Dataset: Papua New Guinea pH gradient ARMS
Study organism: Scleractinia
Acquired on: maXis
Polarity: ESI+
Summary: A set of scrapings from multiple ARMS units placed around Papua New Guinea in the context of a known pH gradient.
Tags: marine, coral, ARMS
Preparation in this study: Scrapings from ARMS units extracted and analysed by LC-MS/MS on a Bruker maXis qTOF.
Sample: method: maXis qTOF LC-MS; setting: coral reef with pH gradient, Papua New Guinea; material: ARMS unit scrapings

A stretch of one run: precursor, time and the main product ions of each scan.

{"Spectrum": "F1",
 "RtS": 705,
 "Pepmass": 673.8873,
 "mass_to_charge": [671.4569, 641.5620, 530.8834, 499.8930, 498.8879, 493.3293, 471.3370, 447.8897, 440.0817, 401.9395, 400.1659, 379.9103, 375.9420, 362.9053, 353.9157, 336.9235, 333.9942, 315.1477, 309.9721, 309.1212, 302.9174, 300.9808, 294.9390, 279.9915, 268.9599, 265.9620, 265.0381, 242.9260, 227.9509, 226.9499, 200.9550, 177.0949, 172.1273, 158.9640, 131.9375, 129.9869],
 "I": [113, 134, 116, 125, 125, 134, 148, 212, 165, 160, 151, 113, 157, 122, 110, 430, 174, 148, 131, 174, 136, 134, 180, 125, 157, 540, 142, 105, 139, 999, 560, 151, 142, 136, 116, 168]}

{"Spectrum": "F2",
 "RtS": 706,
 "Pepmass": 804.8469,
 "mass_to_charge": [802.6589, 801.6931, 772.8546, 770.8427, 736.8298, 704.8694, 703.8711, 702.8598, 694.7916, 669.1910, 634.9139, 634.8652, 566.8888, 514.8887, 498.9008, 483.1765, 472.9249, 472.8859, 464.9091, 464.8791, 459.9406, 447.9285, 434.4519, 431.9169, 430.9167, 417.9322, 394.3239, 391.9248, 362.9303, 294.9376, 265.9498, 263.1240, 258.9760, 227.9588, 226.9522, 158.9649],
 "I": [151, 209, 148, 400, 165, 158, 168, 323, 168, 148, 229, 205, 222, 178, 330, 155, 235, 145, 198, 158, 135, 141, 141, 178, 693, 155, 192, 172, 976, 353, 168, 155, 178, 175, 999, 444]}

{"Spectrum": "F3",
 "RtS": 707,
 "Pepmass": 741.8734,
 "mass_to_charge": [737.5106, 710.7932, 709.1334, 695.6154, 651.8369, 647.9050, 638.8491, 566.9028, 499.9073, 472.8942, 469.9261, 446.8761, 445.2368, 437.8767, 431.2248, 430.9153, 404.9109, 401.9214, 399.9198, 379.8993, 362.9298, 338.9413, 336.9278, 333.9330, 294.9350, 268.9440, 265.9658, 244.9232, 243.9400, 242.9308, 226.9496, 200.9561, 197.9717, 174.9433, 158.9640, 129.9862],
 "I": [146, 107, 110, 144, 127, 121, 121, 152, 110, 98, 312, 96, 115, 158, 152, 172, 180, 383, 104, 132, 113, 101, 386, 115, 124, 138, 999, 138, 163, 121, 380, 138, 129, 138, 146, 281]}

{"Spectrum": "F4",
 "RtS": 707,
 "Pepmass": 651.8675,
 "mass_to_charge": [649.4227, 611.1725, 555.2216, 519.2421, 513.4041, 470.9447, 450.2269, 431.9086, 430.9207, 404.9422, 401.9561, 401.9203, 399.2356, 378.2332, 362.9288, 336.9290, 326.8934, 313.0003, 311.9203, 293.9927, 284.9087, 265.9628, 259.9281, 243.9407, 242.9264, 228.2158, 227.2067, 226.9514, 218.9113, 200.9634, 197.9760, 197.0738, 159.9688, 158.9638, 146.9109, 107.9651],
 "I": [133, 107, 130, 115, 130, 115, 155, 125, 112, 133, 136, 117, 157, 112, 117, 144, 117, 146, 109, 128, 109, 120, 208, 232, 208, 115, 104, 999, 133, 173, 139, 184, 104, 482, 123, 115]}

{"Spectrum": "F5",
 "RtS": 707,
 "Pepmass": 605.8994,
 "mass_to_charge": [603.3327, 583.8973, 574.3428, 557.4890, 556.8313, 537.9371, 472.9292, 469.9120, 467.2852, 447.9116, 437.1815, 431.0198, 430.9193, 404.9170, 401.9409, 382.7012, 379.9071, 378.9108, 362.9272, 353.2690, 337.9428, 336.9273, 333.9672, 333.1007, 294.9370, 280.1153, 265.9652, 249.1585, 236.1240, 230.9236, 228.9499, 226.9514, 200.9498, 197.9773, 175.9371, 174.9407],
 "I": [147, 145, 120, 93, 98, 145, 115, 134, 106, 147, 90, 106, 292, 126, 237, 101, 98, 101, 218, 98, 93, 587, 188, 126, 128, 142, 999, 106, 139, 109, 90, 420, 243, 120, 153, 101]}

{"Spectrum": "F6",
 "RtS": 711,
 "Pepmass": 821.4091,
 "mass_to_charge": [796.7908, 753.4388, 741.8590, 702.8429, 687.4398, 686.4371, 685.4332, 676.8394, 647.8818, 634.8684, 608.6140, 598.8391, 592.4326, 540.8698, 498.8991, 485.9034, 478.0260, 469.9286, 434.8953, 430.9107, 411.9104, 410.8528, 404.9216, 375.9436, 363.9286, 362.9310, 336.9340, 333.9482, 304.9671, 294.9237, 265.9511, 226.9517, 223.0669, 200.9586, 162.1299, 158.9625],
 "I": [131, 134, 143, 186, 242, 451, 999, 175, 122, 215, 117, 149, 131, 125, 134, 149, 140, 154, 125, 125, 119, 143, 131, 131, 128, 195, 166, 166, 117, 181, 143, 778, 149, 128, 213, 128]}

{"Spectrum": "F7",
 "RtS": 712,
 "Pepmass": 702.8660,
 "mass_to_charge": [498.9145, 481.2962, 430.9189, 362.9282, 294.9406, 228.9560, 227.9554, 226.9525, 158.9643],
 "I": [24, 21, 107, 206, 263, 26, 53, 999, 144]}

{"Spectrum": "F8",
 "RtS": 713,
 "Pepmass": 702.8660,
 "mass_to_charge": [498.9027, 431.9176, 430.9131, 366.9115, 364.9391, 363.9337, 362.9300, 294.9410, 228.9594, 227.9559, 226.9541, 158.9653],
 "I": [55, 20, 232, 22, 20, 21, 233, 122, 21, 37, 999, 155]}

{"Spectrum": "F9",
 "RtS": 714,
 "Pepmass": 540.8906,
 "mass_to_charge": [539.3422, 539.2729, 538.3450, 495.2646, 482.5388, 369.1585, 366.9364, 350.2872, 349.2004, 336.9187, 327.7869, 310.9024, 300.3021, 294.9495, 282.3218, 279.0908, 277.2122, 270.9751, 268.9674, 265.9690, 242.9313, 226.9538, 208.1495, 207.8452, 202.9537, 201.9513, 201.0614, 200.9993, 200.9541, 197.9755, 165.1631, 158.9655, 135.0043, 132.9870, 130.9937, 129.9880],
 "I": [118, 120, 131, 53, 85, 62, 131, 113, 111, 69, 55, 97, 122, 92, 150, 53, 104, 85, 125, 187, 76, 152, 125, 67, 129, 231, 53, 48, 999, 134, 125, 344, 175, 122, 129, 221]}

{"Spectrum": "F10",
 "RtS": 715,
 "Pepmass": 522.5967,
 "mass_to_charge": [522.5988, 520.8793, 520.6431, 520.2663, 518.5473, 513.7862, 452.2043, 387.1476, 385.1882, 379.1734, 366.9196, 308.1526, 299.3531, 286.0917, 281.9295, 270.9740, 270.7415, 270.2832, 270.1458, 259.0587, 252.9704, 230.9351, 227.9627, 226.9518, 216.9277, 209.0800, 200.9535, 162.9422, 159.8778, 158.9661, 132.9888],
 "I": [999, 44, 62, 51, 44, 30, 53, 71, 50, 65, 67, 50, 54, 53, 74, 71, 68, 59, 30, 92, 64, 56, 50, 200, 58, 41, 32, 109, 24, 127, 51]}

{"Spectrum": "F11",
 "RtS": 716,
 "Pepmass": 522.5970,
 "mass_to_charge": [520.4196, 466.3330, 459.8656, 451.2591, 437.7144, 362.9765, 361.7489, 337.1632, 323.1683, 297.9961, 256.0961, 253.0064, 231.1646, 228.7530, 227.9981, 226.9864, 184.9116, 162.9751],
 "I": [388, 849, 566, 686, 551, 641, 551, 298, 268, 388, 507, 462, 835, 238, 999, 581, 626, 701]}

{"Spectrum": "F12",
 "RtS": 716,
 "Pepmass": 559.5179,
 "mass_to_charge": [557.9745, 557.8654, 557.5082, 552.3555, 549.7345, 519.3350, 502.9787, 501.3508, 476.8443, 445.1914, 425.1925, 403.0198, 368.9542, 357.2914, 350.2432, 347.2549, 337.9897, 333.3332, 321.2427, 298.9692, 287.2110, 271.0258, 228.0101, 226.9862, 226.7436, 217.1197, 216.9579, 201.7697, 200.9933, 179.1278, 162.9649, 158.9896, 135.0255],
 "I": [221, 407, 360, 221, 372, 360, 627, 535, 418, 348, 430, 546, 500, 290, 476, 418, 465, 395, 488, 500, 476, 557, 418, 999, 476, 662, 662, 267, 767, 453, 535, 964, 767]}

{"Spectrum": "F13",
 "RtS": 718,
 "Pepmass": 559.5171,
 "mass_to_charge": [556.6186, 501.5004, 493.3727, 438.2791, 425.1906, 422.9159, 371.0771, 366.9670, 362.9782, 358.2050, 357.2028, 357.1660, 352.9507, 327.0241, 305.2252, 304.0406, 299.9696, 298.9621, 284.9604, 271.9422, 226.9865, 223.7904, 221.8563, 218.9694, 217.9633, 216.9603, 210.9884, 205.1149, 162.9658, 161.0405, 158.9892, 141.0260, 140.9834, 135.0262, 130.0099, 115.0497],
 "I": [357, 264, 400, 321, 307, 314, 257, 328, 328, 314, 321, 392, 371, 264, 264, 300, 335, 407, 392, 357, 792, 242, 357, 414, 335, 642, 407, 314, 371, 449, 999, 378, 328, 307, 421, 300]}

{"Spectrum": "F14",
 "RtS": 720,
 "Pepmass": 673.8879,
 "mass_to_charge": [671.3956, 627.5657, 600.8787, 585.7063, 513.9268, 472.8992, 447.8993, 446.9129, 403.9652, 401.9438, 380.1783, 379.9029, 378.9027, 366.9142, 364.9291, 363.9299, 362.9267, 360.0375, 357.8883, 354.8939, 336.9264, 335.2068, 295.9407, 268.9666, 268.8622, 265.9643, 263.0398, 226.9519, 200.9531, 198.9584, 197.9799, 183.0584, 174.9405, 159.1541, 158.9673, 129.9926],
 "I": [222, 123, 115, 118, 129, 182, 129, 129, 138, 267, 166, 163, 118, 140, 123, 126, 281, 135, 126, 123, 999, 143, 121, 118, 182, 505, 123, 741, 292, 143, 185, 143, 126, 149, 323, 132]}

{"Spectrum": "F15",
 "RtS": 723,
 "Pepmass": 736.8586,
 "mass_to_charge": [734.5786, 704.0441, 702.8639, 696.9911, 694.8386, 660.8152, 634.8904, 634.8289, 601.8259, 567.9026, 566.8931, 554.9167, 537.2264, 501.8402, 498.8955, 466.2274, 454.1541, 432.9142, 431.9283, 430.9185, 429.3521, 395.0355, 394.8931, 381.3047, 362.9266, 339.2344, 311.9273, 294.9326, 286.9581, 257.9745, 242.9432, 227.9584, 226.9530, 216.9223, 158.9627, 135.0095],
 "I": [66, 72, 380, 99, 84, 82, 319, 97, 80, 80, 169, 78, 121, 68, 306, 136, 66, 109, 82, 530, 66, 70, 72, 84, 323, 80, 105, 257, 74, 74, 95, 146, 999, 101, 76, 99]}

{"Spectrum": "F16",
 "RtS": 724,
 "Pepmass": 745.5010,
 "mass_to_charge": [745.4980, 743.5681, 643.1216, 587.9388, 498.9287, 474.9003, 474.2587, 473.1801, 465.2138, 434.2413, 433.2338, 404.9157, 401.9377, 362.9254, 338.9668, 336.9282, 336.2608, 335.2564, 315.2966, 314.2779, 313.3243, 313.2783, 295.9444, 270.9848, 265.9620, 244.9263, 227.9542, 226.9511, 200.9543, 197.9800, 194.9979, 174.9406, 158.9658, 135.0025, 120.9659, 119.8690],
 "I": [115, 78, 51, 57, 45, 46, 51, 58, 52, 163, 999, 225, 55, 48, 53, 101, 61, 66, 49, 55, 55, 156, 45, 117, 53, 45, 48, 324, 254, 69, 56, 55, 93, 57, 72, 51]}

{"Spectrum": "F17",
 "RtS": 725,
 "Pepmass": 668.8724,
 "mass_to_charge": [636.8890, 635.8678, 634.8774, 629.8649, 627.8441, 610.8510, 598.8790, 568.8931, 566.8942, 532.3604, 524.1681, 502.9406, 499.9042, 498.8968, 493.1387, 460.9727, 434.8904, 432.9213, 431.9217, 430.9510, 430.9132, 403.1609, 401.9271, 364.9474, 363.9520, 362.9283, 321.1785, 294.9520, 289.1494, 257.9834, 227.9506, 226.9532, 207.2336, 200.9476, 159.9708, 158.9647],
 "I": [77, 91, 205, 72, 87, 61, 71, 77, 137, 76, 61, 80, 79, 147, 79, 93, 85, 76, 96, 90, 675, 76, 91, 91, 79, 236, 61, 172, 61, 76, 65, 999, 65, 63, 69, 217]}

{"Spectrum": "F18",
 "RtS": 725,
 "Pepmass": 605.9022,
 "mass_to_charge": [603.3938, 561.4697, 556.8578, 547.3658, 513.3439, 511.3214, 510.1565, 485.1807, 446.9126, 444.9290, 430.9318, 404.9370, 401.1933, 373.9404, 367.8998, 362.9390, 336.9297, 334.9693, 333.9466, 319.0811, 311.0870, 298.9159, 266.9593, 265.9643, 265.9230, 263.1168, 244.1041, 242.9270, 227.9536, 226.9492, 216.9100, 200.9530, 197.9736, 171.9392, 158.9691, 129.9862],
 "I": [93, 106, 82, 85, 119, 117, 87, 114, 66, 146, 80, 125, 72, 130, 167, 162, 93, 135, 127, 122, 143, 98, 87, 421, 156, 95, 125, 77, 151, 999, 77, 766, 146, 117, 159, 326]}

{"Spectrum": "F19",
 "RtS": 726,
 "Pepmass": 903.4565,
 "mass_to_charge": [899.7985, 838.8438, 836.4568, 835.4907, 835.4211, 770.8639, 770.8171, 769.4698, 768.4722, 767.5590, 767.4764, 721.9126, 634.8698, 608.9045, 566.8965, 562.8095, 556.8716, 499.9002, 498.9042, 492.9573, 491.8532, 472.8930, 469.9806, 434.3509, 430.9148, 423.8018, 422.8715, 420.8797, 404.9168, 362.9264, 294.9388, 260.9421, 232.9744, 226.9530, 161.0928, 158.9623],
 "I": [70, 73, 125, 87, 72, 97, 87, 162, 135, 73, 404, 78, 162, 83, 364, 92, 75, 107, 434, 92, 70, 78, 78, 82, 999, 73, 88, 80, 93, 816, 103, 98, 72, 896, 87, 217]}

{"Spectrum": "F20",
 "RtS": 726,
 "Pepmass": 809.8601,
 "mass_to_charge": [771.8842, 735.8931, 676.8660, 651.8449, 647.8826, 634.8692, 583.8809, 575.2092, 566.8964, 559.5142, 540.9120, 505.8546, 498.8987, 490.8607, 472.8984, 469.9134, 469.6743, 447.9062, 446.9082, 432.9170, 430.9265, 404.9177, 396.3169, 396.1267, 364.9359, 363.9249, 362.9290, 336.9276, 334.9509, 265.9654, 226.9508, 218.9253, 151.1361, 150.1281, 135.1108, 88.8902],
 "I": [171, 165, 135, 144, 130, 198, 127, 138, 244, 133, 149, 130, 141, 149, 141, 211, 130, 135, 149, 146, 144, 460, 130, 160, 135, 233, 287, 306, 130, 227, 999, 157, 181, 712, 206, 152]}

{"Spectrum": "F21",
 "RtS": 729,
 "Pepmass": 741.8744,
 "mass_to_charge": [727.4883, 702.4572, 647.9064, 619.9034, 613.8828, 583.8793, 515.8837, 472.9302, 472.8943, 469.9313, 461.1373, 448.0852, 446.8836, 443.9201, 441.9348, 434.8952, 434.2412, 433.2396, 416.2220, 404.9251, 401.9416, 385.2212, 363.9353, 362.9205, 337.9315, 336.9292, 313.2796, 286.8947, 270.9744, 265.9630, 226.9556, 222.0145, 200.9525, 174.9358, 158.9676, 142.1620],
 "I": [107, 112, 147, 153, 118, 115, 110, 257, 412, 134, 182, 107, 107, 123, 153, 110, 134, 822, 115, 153, 179, 121, 142, 190, 104, 496, 402, 134, 107, 453, 999, 153, 477, 166, 166, 126]}

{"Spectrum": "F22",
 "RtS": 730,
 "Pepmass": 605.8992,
 "mass_to_charge": [604.3932, 603.4982, 590.1379, 532.8912, 501.3288, 482.0757, 469.3405, 438.1983, 430.9170, 413.8987, 404.9070, 362.9423, 353.2360, 336.9236, 333.1304, 313.1383, 295.1205, 271.1521, 268.9805, 266.9704, 265.9655, 264.9290, 249.1151, 247.8069, 243.9431, 226.9519, 216.9287, 204.0781, 204.0440, 200.9537, 184.9216, 158.9631, 132.9894, 129.9878, 128.9468, 116.0543],
 "I": [152, 284, 133, 87, 110, 136, 136, 110, 97, 126, 155, 200, 120, 210, 123, 155, 84, 142, 126, 220, 650, 149, 181, 107, 123, 999, 129, 123, 145, 912, 116, 488, 188, 294, 197, 168]}

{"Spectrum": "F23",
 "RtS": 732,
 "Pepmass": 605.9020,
 "mass_to_charge": [603.2730, 586.3630, 582.8696, 560.5296, 524.8590, 514.8763, 489.3170, 463.2213, 447.9213, 444.9232, 442.8896, 438.9489, 434.2541, 404.9315, 379.9201, 375.9313, 375.3180, 367.9176, 362.9284, 336.9671, 336.9243, 334.9717, 294.9436, 294.2195, 291.7362, 266.9668, 265.9629, 242.9172, 232.8981, 226.9504, 200.9836, 200.9520, 197.9723, 158.9653, 132.9653, 129.9908],
 "I": [124, 130, 223, 148, 182, 141, 172, 148, 144, 158, 172, 168, 209, 130, 175, 144, 106, 220, 220, 148, 278, 168, 189, 127, 151, 233, 470, 165, 127, 999, 158, 920, 185, 374, 134, 151]}

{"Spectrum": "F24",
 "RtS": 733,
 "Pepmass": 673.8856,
 "mass_to_charge": [671.6094, 671.5682, 613.5826, 607.4066, 509.1310, 506.9241, 448.8939, 447.8967, 437.1501, 433.3594, 430.9197, 404.8961, 366.8996, 362.9235, 336.9311, 333.9531, 333.1971, 333.0917, 322.9743, 310.9249, 304.9600, 294.9416, 283.2569, 270.9831, 269.9914, 268.9394, 266.9580, 265.9610, 244.9189, 242.9212, 226.9535, 200.9550, 197.9747, 174.9398, 158.9624, 129.9838],
 "I": [155, 141, 177, 128, 164, 151, 210, 204, 131, 151, 210, 155, 145, 355, 309, 148, 171, 135, 187, 131, 145, 174, 174, 204, 181, 138, 151, 772, 168, 325, 739, 999, 358, 184, 151, 335]}

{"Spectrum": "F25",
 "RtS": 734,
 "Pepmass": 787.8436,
 "mass_to_charge": [785.6282, 743.3446, 741.8532, 736.8585, 702.8531, 667.5258, 651.8692, 540.9065, 540.8741, 524.5954, 515.9027, 499.8992, 448.8997, 447.8902, 446.8883, 431.9037, 430.9119, 421.8900, 406.9450, 378.9001, 362.9225, 354.8925, 338.9542, 313.0128, 297.0670, 295.9326, 294.9374, 291.9818, 270.9796, 265.9559, 243.9370, 242.9252, 226.9516, 200.9641, 158.9639, 129.9820],
 "I": [147, 160, 147, 175, 156, 135, 150, 162, 129, 153, 160, 171, 129, 241, 160, 138, 286, 132, 129, 265, 349, 217, 184, 165, 202, 132, 289, 169, 141, 144, 171, 307, 999, 135, 235, 160]}

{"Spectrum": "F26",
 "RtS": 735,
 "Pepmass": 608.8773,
 "mass_to_charge": [607.2537, 606.4154, 570.8770, 515.9201, 514.8854, 472.8992, 430.9076, 409.0509, 407.9568, 406.9545, 404.9104, 401.9562, 401.9257, 364.9500, 362.9143, 347.2368, 339.0417, 338.9611, 337.3984, 336.9262, 334.0327, 333.9382, 318.9805, 294.9422, 281.1337, 270.9788, 269.9550, 268.9586, 265.9604, 242.9232, 226.9524, 200.9500, 198.9686, 197.9760, 158.9642, 116.0555],
 "I": [132, 164, 167, 151, 139, 271, 290, 123, 164, 135, 274, 183, 135, 246, 176, 123, 139, 142, 135, 999, 129, 132, 142, 142, 132, 145, 199, 161, 432, 135, 293, 621, 214, 167, 318, 142]}

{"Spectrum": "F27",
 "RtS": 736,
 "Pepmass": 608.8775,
 "mass_to_charge": [606.4397, 605.3865, 582.8792, 546.9953, 519.9327, 474.9320, 443.9204, 434.2209, 431.9058, 430.9165, 428.9041, 405.2279, 404.9110, 401.9317, 379.9123, 376.9468, 363.9165, 362.9218, 340.2079, 339.1625, 336.9246, 294.9402, 289.1483, 270.9758, 268.9450, 265.9649, 242.9354, 226.9496, 200.9519, 197.9760, 183.1785, 171.0576, 158.9602, 137.0559, 135.0063, 106.9494],
 "I": [116, 149, 146, 180, 158, 171, 161, 143, 137, 295, 140, 134, 131, 320, 131, 189, 125, 539, 152, 110, 850, 225, 201, 107, 143, 999, 165, 524, 609, 152, 149, 110, 180, 143, 186, 183]}

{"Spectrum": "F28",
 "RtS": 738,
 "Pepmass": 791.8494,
 "mass_to_charge": [745.8305, 744.8688, 726.4194, 725.4489, 651.0398, 608.8746, 583.9112, 540.8981, 538.9118, 514.9161, 499.8897, 498.9001, 471.2042, 448.9233, 447.8983, 430.9150, 429.4762, 409.1020, 405.9843, 402.3475, 401.9351, 401.1229, 366.9055, 363.9267, 362.9295, 353.0148, 298.9203, 294.9408, 265.9659, 243.9425, 226.9536, 205.0997, 200.9458, 158.9672, 135.0018, 125.1044],
 "I": [142, 149, 202, 149, 172, 169, 152, 169, 142, 208, 159, 268, 152, 159, 165, 159, 146, 162, 182, 142, 195, 155, 169, 159, 232, 175, 152, 364, 182, 175, 999, 162, 155, 205, 192, 185]}

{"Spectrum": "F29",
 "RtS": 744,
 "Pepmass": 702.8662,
 "mass_to_charge": [498.9003, 430.9135, 364.9436, 363.9263, 362.9279, 294.9398, 228.9538, 227.9565, 226.9530, 158.9652],
 "I": [51, 126, 23, 38, 344, 158, 25, 73, 999, 147]}

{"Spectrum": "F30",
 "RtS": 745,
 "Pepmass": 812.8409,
 "mass_to_charge": [747.6071, 601.1855, 583.4298, 567.8867, 542.9296, 540.9001, 538.9013, 537.9241, 499.9375, 499.8841, 498.9090, 475.9193, 474.8953, 472.9050, 470.9266, 469.9356, 459.4063, 455.2865, 446.8979, 444.2036, 430.9161, 406.9624, 404.9455, 401.9318, 362.9266, 338.9663, 336.9302, 295.9370, 242.9258, 227.9629, 227.2693, 226.9552, 158.9647, 150.1608, 150.1291, 135.1064],
 "I": [149, 117, 107, 97, 154, 314, 105, 261, 105, 136, 100, 110, 115, 210, 144, 224, 100, 124, 163, 107, 417, 117, 136, 100, 195, 105, 97, 134, 115, 97, 107, 999, 217, 100, 249, 105]}

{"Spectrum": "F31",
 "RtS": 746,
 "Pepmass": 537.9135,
 "mass_to_charge": [536.2699, 535.4637, 505.3127, 479.3586, 473.1869, 471.3316, 469.3505, 464.2852, 403.2802, 401.2406, 387.1900, 366.8999, 363.1964, 356.9202, 349.9016, 323.1427, 299.9038, 298.9293, 294.9341, 266.9655, 265.9628, 263.0809, 242.9267, 226.9493, 200.9539, 198.9634, 197.9746, 197.0116, 176.9727, 174.9400, 158.9675, 148.0002, 129.9893, 128.9550, 122.0970, 90.9756],
 "I": [218, 93, 176, 100, 138, 114, 135, 218, 162, 86, 149, 111, 93, 156, 80, 169, 145, 152, 145, 100, 111, 173, 135, 142, 999, 239, 169, 145, 169, 138, 225, 138, 332, 111, 173, 156]}

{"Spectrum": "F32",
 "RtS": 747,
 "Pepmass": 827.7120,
 "mass_to_charge": [825.7891, 825.5089, 753.9625, 720.8205, 634.8677, 608.8719, 605.8719, 566.8949, 515.8888, 500.9106, 498.9013, 490.8595, 488.8697, 484.2592, 472.8982, 430.9174, 430.1254, 420.8806, 362.9231, 355.8564, 354.8997, 353.0887, 352.8990, 349.2238, 336.9308, 333.9602, 294.9473, 265.9595, 237.1145, 227.9646, 226.9515, 217.1176, 216.9201, 164.1455, 159.9678, 158.9626],
 "I": [179, 154, 163, 157, 157, 224, 154, 388, 253, 179, 141, 144, 173, 173, 147, 352, 150, 183, 733, 144, 163, 157, 272, 141, 183, 138, 250, 176, 218, 150, 999, 150, 192, 135, 147, 263]}

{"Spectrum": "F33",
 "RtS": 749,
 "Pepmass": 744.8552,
 "mass_to_charge": [632.0226, 608.8824, 583.8847, 582.9185, 566.8895, 540.8892, 537.9529, 537.9128, 505.1736, 498.8839, 475.9525, 474.9323, 472.8992, 470.9294, 469.9222, 447.9093, 434.2423, 430.9681, 430.9102, 405.9225, 404.9174, 401.9463, 364.9361, 362.9325, 337.1649, 336.9314, 333.9531, 294.9304, 269.9685, 268.9655, 265.9655, 242.9434, 226.9497, 200.9518, 158.9677, 132.9609],
 "I": [211, 236, 211, 223, 527, 434, 198, 190, 177, 337, 177, 190, 999, 261, 329, 181, 388, 215, 544, 270, 400, 185, 232, 287, 185, 447, 211, 173, 190, 181, 202, 303, 961, 367, 523, 219]}

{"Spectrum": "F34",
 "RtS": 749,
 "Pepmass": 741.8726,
 "mass_to_charge": [740.2821, 651.8641, 650.8787, 583.8895, 557.8480, 498.8919, 476.2521, 472.9084, 472.8914, 472.8791, 447.9189, 437.1793, 434.9185, 433.2332, 430.9279, 430.9020, 408.2830, 407.2743, 401.9378, 365.0911, 362.9274, 340.1204, 337.9291, 336.9272, 313.2805, 294.9428, 270.9798, 267.9644, 265.9627, 242.9214, 226.9529, 200.9520, 174.9398, 158.9636, 129.9830, 120.9670],
 "I": [141, 149, 141, 144, 169, 310, 146, 146, 121, 127, 121, 135, 135, 515, 222, 225, 129, 124, 152, 135, 301, 144, 121, 391, 149, 203, 132, 124, 999, 281, 974, 149, 172, 163, 152, 200]}

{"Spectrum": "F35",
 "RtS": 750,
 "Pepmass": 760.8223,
 "mass_to_charge": [757.6024, 699.0026, 691.5667, 608.8773, 566.8771, 541.9260, 489.8646, 444.8574, 436.2608, 434.2595, 433.2399, 430.9191, 427.2255, 420.9958, 420.8887, 409.1648, 405.9225, 404.9287, 363.9518, 363.9252, 362.9300, 353.0919, 352.9013, 336.9225, 313.2774, 294.9514, 286.9638, 284.9115, 270.9671, 244.9161, 226.9521, 218.9105, 217.0007, 200.9568, 158.9639, 135.0553],
 "I": [145, 178, 159, 250, 129, 129, 127, 183, 140, 124, 140, 302, 129, 127, 224, 118, 124, 129, 129, 143, 116, 137, 121, 159, 140, 210, 170, 162, 132, 137, 999, 159, 121, 118, 404, 145]}

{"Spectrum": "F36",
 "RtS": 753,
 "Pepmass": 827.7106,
 "mass_to_charge": [827.7114, 825.7651, 744.8383, 704.8739, 702.8517, 681.0068, 673.8718, 634.8618, 605.8857, 573.4911, 566.8846, 556.9823, 489.8717, 488.8709, 472.9013, 432.9236, 430.9090, 422.8772, 420.8873, 404.9113, 365.1512, 362.9353, 355.0755, 352.9374, 352.9003, 349.1750, 336.9304, 336.9012, 305.2062, 243.9445, 227.9557, 226.9543, 218.9215, 164.1402, 158.9608, 56.9933],
 "I": [977, 142, 181, 139, 204, 178, 152, 168, 162, 171, 139, 175, 149, 271, 236, 165, 217, 281, 178, 288, 139, 301, 155, 145, 200, 162, 188, 162, 136, 213, 207, 999, 155, 158, 281, 162]}

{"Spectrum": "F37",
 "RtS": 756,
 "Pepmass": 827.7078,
 "mass_to_charge": [827.7148, 767.4507, 674.9310, 620.5593, 608.0994, 605.9028, 574.4983, 573.4780, 572.4728, 570.8597, 567.9012, 566.8773, 556.8696, 549.4762, 510.9883, 498.8856, 490.8591, 489.8867, 484.9570, 472.9037, 459.8964, 434.9027, 430.9200, 422.8833, 420.8914, 403.8363, 362.9292, 355.0656, 354.8889, 351.9449, 336.9171, 283.9780, 282.9427, 226.9519, 184.0853, 158.9657],
 "I": [659, 179, 192, 160, 150, 163, 170, 173, 202, 173, 144, 247, 224, 154, 183, 154, 179, 160, 154, 202, 176, 170, 170, 243, 275, 183, 282, 183, 173, 150, 176, 183, 189, 999, 179, 202]}

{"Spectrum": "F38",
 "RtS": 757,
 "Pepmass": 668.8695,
 "mass_to_charge": [666.6105, 665.5370, 634.8724, 605.3431, 592.2868, 567.8871, 566.8924, 499.8977, 498.9010, 486.1618, 467.5407, 466.2936, 465.2070, 464.8551, 446.9872, 430.9120, 401.1723, 395.9081, 395.8803, 362.9246, 355.8978, 337.9179, 336.9345, 328.0476, 311.9186, 298.0005, 294.9323, 283.2635, 270.9830, 258.3153, 255.9824, 249.1477, 226.9522, 159.9628, 158.9627, 106.9495],
 "I": [58, 64, 168, 86, 112, 115, 417, 63, 303, 107, 58, 64, 74, 81, 76, 565, 66, 73, 73, 410, 91, 107, 64, 64, 61, 54, 81, 63, 73, 69, 105, 97, 999, 68, 519, 112]}

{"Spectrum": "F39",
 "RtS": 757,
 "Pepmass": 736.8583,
 "mass_to_charge": [735.0549, 733.5588, 703.8503, 702.8838, 702.8494, 643.5624, 635.9012, 634.9230, 634.8838, 620.9793, 619.4033, 613.5971, 593.9492, 589.0896, 573.1412, 567.9473, 567.8879, 566.8881, 537.8973, 498.9080, 464.8551, 448.9585, 432.9225, 430.9145, 427.2987, 405.9218, 397.8984, 364.9084, 362.9271, 296.9571, 294.9333, 273.1035, 265.9651, 226.9513, 225.9293, 158.9638],
 "I": [115, 115, 112, 146, 128, 123, 123, 144, 377, 131, 120, 110, 102, 107, 141, 110, 110, 160, 139, 154, 194, 152, 254, 934, 107, 118, 133, 120, 633, 162, 149, 115, 115, 999, 201, 340]}

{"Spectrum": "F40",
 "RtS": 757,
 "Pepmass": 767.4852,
 "mass_to_charge": [767.4819, 724.8978, 608.8884, 583.8785, 566.8842, 540.8831, 498.9006, 493.1683, 490.3086, 459.9850, 455.2211, 439.1120, 438.2004, 437.2182, 431.9126, 430.9117, 420.8975, 399.2175, 393.2989, 379.9050, 362.9266, 362.0135, 354.8952, 336.9232, 321.1669, 310.9247, 295.9394, 294.9389, 265.9548, 242.9202, 227.9470, 226.9511, 216.9199, 176.9936, 158.9902, 158.9648],
 "I": [134, 31, 32, 36, 62, 30, 77, 30, 33, 29, 38, 29, 51, 60, 49, 338, 30, 31, 32, 29, 370, 35, 52, 32, 32, 40, 33, 85, 31, 35, 34, 999, 31, 35, 49, 125]}
